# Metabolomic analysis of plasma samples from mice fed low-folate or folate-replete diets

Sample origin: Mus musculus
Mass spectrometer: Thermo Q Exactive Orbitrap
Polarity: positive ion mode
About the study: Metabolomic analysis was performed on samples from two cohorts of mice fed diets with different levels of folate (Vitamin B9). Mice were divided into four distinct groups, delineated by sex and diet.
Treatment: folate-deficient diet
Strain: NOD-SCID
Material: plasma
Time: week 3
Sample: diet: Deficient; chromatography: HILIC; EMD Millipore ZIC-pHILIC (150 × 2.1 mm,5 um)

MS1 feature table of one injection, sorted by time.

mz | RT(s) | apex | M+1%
184.097 | 272 | 1.4e5 | -
70.065 | 272 | 1.2e5 | -
92.008 | 272 | 1.1e5 | -
167.034 | 272 | 9.3e4 | -
281.126 | 272 | 8.4e4 | -
92.045 | 272 | 7.6e4 | -
185.077 | 273 | 9.9e4 | -
394.189 | 273 | 8.2e4 | -
186.071 | 274 | 2.6e5 | -
242.100 | 274 | 2.5e5 | -
351.107 | 274 | 1.5e5 | -
159.076 | 274 | 1.2e5 | -
202.119 | 274 | 1.2e5 | -
200.092 | 274 | 7.8e4 | -
114.069 | 276 | 2.9e5 | -
202.107 | 276 | 2.7e5 | -
334.197 | 276 | 2.6e5 | -
84.508 | 276 | 1.5e5 | -
160.133 | 276 | 1.2e5 | -
198.074 | 276 | 1.1e5 | -
87.175 | 276 | 1.0e5 | -
91.971 | 276 | 9.1e4 | -
74.068 | 276 | 9.0e4 | -
156.065 | 276 | 8.9e4 | -
283.165 | 276 | 8.8e4 | -
168.113 | 276 | 8.0e4 | -
102.091 | 276 | 7.6e4 | -
228.232 | 276 | 7.6e4 | -
84.044 | 277 | 7.3e5 | -
159.065 | 277 | 4.6e5 | -
244.165 | 277 | 2.6e5 | -
139.042 | 277 | 1.8e5 | -
186.076 | 277 | 1.7e5 | -
273.144 | 277 | 1.6e5 | -
148.060 | 277 | 1.5e5 | -
152.057 | 277 | 9.5e4 | -
251.047 | 277 | 8.1e4 | -
192.131 | 277 | 7.2e4 | -
171.085 | 278 | 1.8e5 | -
115.095 | 278 | 9.4e4 | -
416.155 | 278 | 8.2e4 | -
296.149 | 278 | 7.6e4 | -
138.055 | 279 | 3.3e5 | -
176.084 | 279 | 1.6e5 | -
176.086 | 279 | 1.4e5 | -
434.334 | 279 | 1.2e5 | -
80.049 | 279 | 1.1e5 | -
177.089 | 279 | 9.6e4 | -
336.193 | 279 | 8.4e4 | -
139.087 | 279 | 8.1e4 | -
115.063 | 280 | 3.9e5 | -
144.066 | 280 | 3.5e5 | -
361.244 | 280 | 1.9e5 | -
131.034 | 280 | 1.9e5 | -
117.080 | 280 | 1.8e5 | -
139.067 | 280 | 1.7e5 | -
131.090 | 280 | 1.6e5 | -
136.048 | 280 | 1.5e5 | -
233.163 | 280 | 1.5e5 | -
315.196 | 280 | 1.4e5 | -
212.011 | 280 | 1.3e5 | -
86.071 | 280 | 1.2e5 | -
117.118 | 280 | 1.2e5 | -
89.090 | 280 | 9.4e4 | -
257.165 | 280 | 8.6e4 | -
421.110 | 280 | 7.6e4 | -
127.087 | 280 | 7.5e4 | -
98.071 | 282 | 6.3e5 | -
101.071 | 282 | 2.0e5 | -
110.071 | 282 | 1.9e5 | -
116.079 | 282 | 1.7e5 | -
122.071 | 282 | 1.2e5 | -
128.082 | 282 | 1.1e5 | -
217.015 | 282 | 1.1e5 | -
142.098 | 282 | 1.0e5 | -
186.160 | 282 | 1.0e5 | -
220.033 | 282 | 9.0e4 | -
196.073 | 282 | 8.4e4 | -
616.175 | 282 | 7.6e4 | -
621.564 | 283 | 1.1e5 | -
87.175 | 283 | 9.0e4 | -
325.154 | 284 | 5.5e5 | -
328.173 | 284 | 4.8e5 | -
118.082 | 284 | 3.5e5 | -
215.139 | 284 | 3.3e5 | -
227.125 | 284 | 2.5e5 | -
114.063 | 284 | 1.7e5 | -
199.169 | 284 | 1.3e5 | -
137.046 | 284 | 1.3e5 | -
149.071 | 284 | 1.2e5 | -
114.099 | 284 | 1.1e5 | -
129.102 | 285 | 2.2e5 | -
117.089 | 285 | 1.6e5 | -
292.065 | 285 | 1.3e5 | -
210.113 | 285 | 8.4e4 | -
169.134 | 285 | 8.2e4 | -
229.199 | 285 | 7.8e4 | -
112.051 | 286 | 4.5e5 | -
85.076 | 286 | 3.3e5 | -
339.141 | 286 | 2.6e5 | -
